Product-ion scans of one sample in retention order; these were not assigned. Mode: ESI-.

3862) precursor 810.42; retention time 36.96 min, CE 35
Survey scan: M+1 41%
321.277[0.031]; 337.191[0.053]; 339.289[0.246]; 340.261[0.026];
436.270[0.059]; 454.203[0.174]; 467.319[0.032]; 483.535[0.110];
564.389[0.021]; 565.479[0.043]; 582.155[0.024]; 583.463[0.049];
585.761[0.035]; 586.534[0.069]; 587.443[0.035]; 599.506[0.095];
600.436[0.105]; 678.213[0.065]; 695.384[0.189]; 766.766[0.058];
767.531[0.068]; 768.596[0.052]; 775.463[0.053]; 792.464[1.000];
793.435[0.168]

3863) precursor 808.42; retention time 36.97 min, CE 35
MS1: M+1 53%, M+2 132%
283.190[0.054]; 364.404[0.025]; 375.331[0.207]; 389.399[0.288];
435.335[0.088]; 470.172[0.063]; 472.279[0.118]; 479.769[0.020];
488.434[0.028]; 512.414[0.127]; 554.488[0.104]; 556.420[0.044];
581.495[0.065]; 585.470[0.760]; 586.521[0.031]; 598.325[0.183];
651.701[0.096]; 702.468[0.025]; 707.741[0.041]; 712.074[0.021];
722.792[0.022]; 727.151[0.048]; 728.970[0.036]; 748.663[0.141];
766.400[0.737]; 771.650[0.029]; 772.853[0.029]; 773.491[0.087];
790.435[1.000]; 791.481[0.861]; 792.471[0.125]

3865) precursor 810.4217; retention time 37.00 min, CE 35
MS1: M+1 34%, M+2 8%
339.216[0.387]; 340.286[0.029]; 376.373[0.026]; 436.273[0.125];
454.358[0.135]; 455.264[0.021]; 467.380[0.033]; 483.502[0.047];
485.427[0.033]; 565.484[0.052]; 582.603[0.049]; 583.433[0.031];
585.527[0.081]; 586.434[0.067]; 587.185[0.048]; 599.664[0.104];
600.489[0.128]; 634.369[0.052]; 677.481[0.030]; 678.483[0.049];
695.581[0.134]; 696.409[0.023]; 700.567[0.033]; 767.485[0.121];
768.608[0.073]; 774.518[0.056]; 789.093[0.046]; 792.488[1.000];
793.450[0.142]

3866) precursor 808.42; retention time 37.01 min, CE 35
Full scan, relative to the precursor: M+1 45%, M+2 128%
269.202[0.032]; 336.381[0.025]; 358.282[0.070]; 371.396[0.047];
374.700[0.036]; 375.367[0.237]; 389.243[0.327]; 391.022[0.020];
418.233[0.051]; 479.373[0.040]; 488.539[0.049]; 556.453[0.060];
581.390[0.078]; 583.597[0.038]; 585.344[1.000]; 585.971[0.026];
598.510[0.363]; 610.344[0.055]; 642.716[0.023]; 651.604[0.024];
695.601[0.054]; 709.172[0.024]; 717.774[0.025]; 747.235[0.042];
748.616[0.066]; 766.478[0.774]; 767.643[0.046]; 781.354[0.027];
790.425[0.459]; 791.521[0.777]; 792.668[0.062]

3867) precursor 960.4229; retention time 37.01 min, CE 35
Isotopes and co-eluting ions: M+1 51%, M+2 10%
744.516[0.029]; 811.445[0.020]; 855.543[0.025]; 894.618[0.033];
912.546[0.259]; 924.506[0.048]; 930.587[0.035]; 942.435[1.000]

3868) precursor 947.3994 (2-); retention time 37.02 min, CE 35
542.307[0.187]; 557.453[0.117]; 601.423[0.072]; 633.482[0.064];
642.639[0.061]; 682.481[0.082]; 819.654[0.055]; 825.282[0.075];
826.819[0.058]; 836.973[0.055]; 854.569[0.068]; 883.696[0.078];
893.203[0.222]; 899.688[0.123]; 905.813[0.210]; 906.608[0.159];
908.692[0.429]; 910.736[0.113]; 914.737[1.000]; 915.662[0.262];
916.735[0.098]; 917.812[0.053]; 921.499[0.065]; 924.322[0.075];
925.844[0.781]; 929.351[0.065]; 930.768[0.626]; 931.453[0.136];
932.902[0.467]; 933.785[0.077]; 1098.246[0.106]; 1116.559[0.055];
1227.810[0.063]; 1228.881[0.093]; 1349.184[0.088]; 1352.463[0.123]

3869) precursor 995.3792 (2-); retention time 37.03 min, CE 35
514.234[0.052]; 557.184[0.061]; 580.406[0.051]; 633.358[0.048];
673.462[0.065]; 807.022[0.057]; 840.558[0.052]; 850.558[0.103];
881.648[0.055]; 891.927[0.046]; 898.317[0.044]; 905.356[0.115];
913.651[0.415]; 922.540[0.046]; 929.664[0.113]; 938.029[0.105];
940.615[0.046]; 946.733[1.000]; 954.001[0.151]; 954.777[0.056];
962.408[0.146]; 963.033[0.331]; 969.463[0.048]; 973.819[0.187];
975.052[0.059]; 978.853[0.459]; 979.560[0.085]; 980.477[0.159];
1220.580[0.076]; 1232.675[0.044]; 1312.465[0.054]; 1323.372[0.083];
1710.477[0.090]; 1780.692[0.047]; 1876.051[0.053]; 1893.626[0.082]

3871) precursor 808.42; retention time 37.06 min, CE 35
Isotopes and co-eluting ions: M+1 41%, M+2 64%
336.272[0.045]; 372.353[0.031]; 375.331[0.161]; 389.247[0.142];
406.357[0.026]; 435.245[0.074]; 472.324[0.035]; 488.411[0.053];
512.391[0.024]; 567.399[0.066]; 581.368[0.057]; 585.341[1.000];
586.467[0.026]; 598.510[0.184]; 610.438[0.042]; 695.490[0.037];
748.538[0.024]; 764.257[0.049]; 766.434[0.384]; 773.891[0.034];
790.611[0.561]; 791.615[0.327]; 792.843[0.059]

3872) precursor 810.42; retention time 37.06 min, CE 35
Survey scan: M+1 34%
339.250[0.099]; 375.228[0.026]; 389.205[0.050]; 436.321[0.153];
454.378[0.113]; 472.364[0.021]; 483.326[0.023]; 489.415[0.020];
495.938[0.023]; 555.660[0.027]; 582.431[0.029]; 583.355[0.048];
585.410[0.086]; 586.404[0.163]; 587.229[0.049]; 599.439[0.127];
600.420[0.081]; 695.506[0.156]; 742.814[0.022]; 753.708[0.026];
767.494[0.171]; 768.648[0.042]; 774.479[0.073]; 791.829[0.225];
792.532[1.000]; 793.513[0.282]

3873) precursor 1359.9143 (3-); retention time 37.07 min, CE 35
1042.058[0.040]; 1066.656[0.074]; 1075.735[0.052]; 1106.563[0.040];
1115.782[0.085]; 1263.026[0.045]; 1265.800[0.100]; 1274.387[0.071];
1280.138[0.180]; 1289.167[0.062]; 1292.130[0.063]; 1295.028[0.209];
1301.155[0.093]; 1306.850[0.449]; 1307.703[0.079]; 1312.870[0.675];
1315.840[0.139]; 1319.121[0.060]; 1321.683[0.587]; 1325.011[0.054];
1327.436[1.000]; 1330.814[0.129]; 1333.617[0.090]; 1334.346[0.053];
1335.707[0.044]; 1339.660[0.884]; 1344.201[0.047]; 1345.454[0.179];
1394.406[0.040]; 1521.723[0.041]; 1530.144[0.052]; 1604.250[0.043];
1750.853[0.045]; 1952.210[0.071]; 1969.568[0.053]; 1991.589[0.052]

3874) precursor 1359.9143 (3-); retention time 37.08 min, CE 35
774.580[0.055]; 999.107[0.052]; 1041.097[0.047]; 1082.863[0.052];
1115.876[0.159]; 1169.516[0.075]; 1250.444[0.101]; 1274.146[0.101];
1280.270[0.119]; 1288.840[0.135]; 1301.095[0.061]; 1306.832[0.390];
1309.845[0.081]; 1312.674[0.897]; 1315.908[0.273]; 1321.460[0.220];
1324.961[0.115]; 1327.266[1.000]; 1330.624[0.066]; 1333.972[0.089];
1339.369[0.625]; 1342.713[0.046]; 1345.033[0.082]; 1345.823[0.080];
1416.308[0.050]; 1594.851[0.085]; 1603.437[0.051]; 1693.914[0.073];
1706.540[0.109]; 1921.004[0.134]; 1925.282[0.045]; 1951.651[0.072];
1978.685[0.056]; 1982.551[0.054]; 1992.298[0.100]; 1999.675[0.078]

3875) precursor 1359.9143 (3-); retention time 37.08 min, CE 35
1067.204[0.042]; 1115.599[0.088]; 1259.729[0.030]; 1274.137[0.042];
1280.334[0.106]; 1286.816[0.035]; 1289.143[0.072]; 1292.357[0.068];
1295.058[0.117]; 1298.508[0.102]; 1301.382[0.086]; 1307.064[0.349];
1307.893[0.033]; 1312.442[0.037]; 1313.045[0.645]; 1315.769[0.211];
1317.642[0.052]; 1319.275[0.030]; 1321.724[0.351]; 1322.700[0.034];
1325.048[0.076]; 1327.697[1.000]; 1331.184[0.051]; 1334.256[0.096];
1339.715[0.683]; 1340.376[0.142]; 1342.486[0.034]; 1345.638[0.178];
1403.385[0.033]; 1443.610[0.034]; 1627.201[0.030]; 1951.906[0.049];
1970.130[0.043]; 1982.696[0.035]; 1983.636[0.064]; 1991.685[0.033]

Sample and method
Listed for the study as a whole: food metagenome, blank sample
Mass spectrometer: LTQ-FT (Thermo Fisher Scientific)
Sample: food: Liquid milk; organism: food metagenome
Dataset: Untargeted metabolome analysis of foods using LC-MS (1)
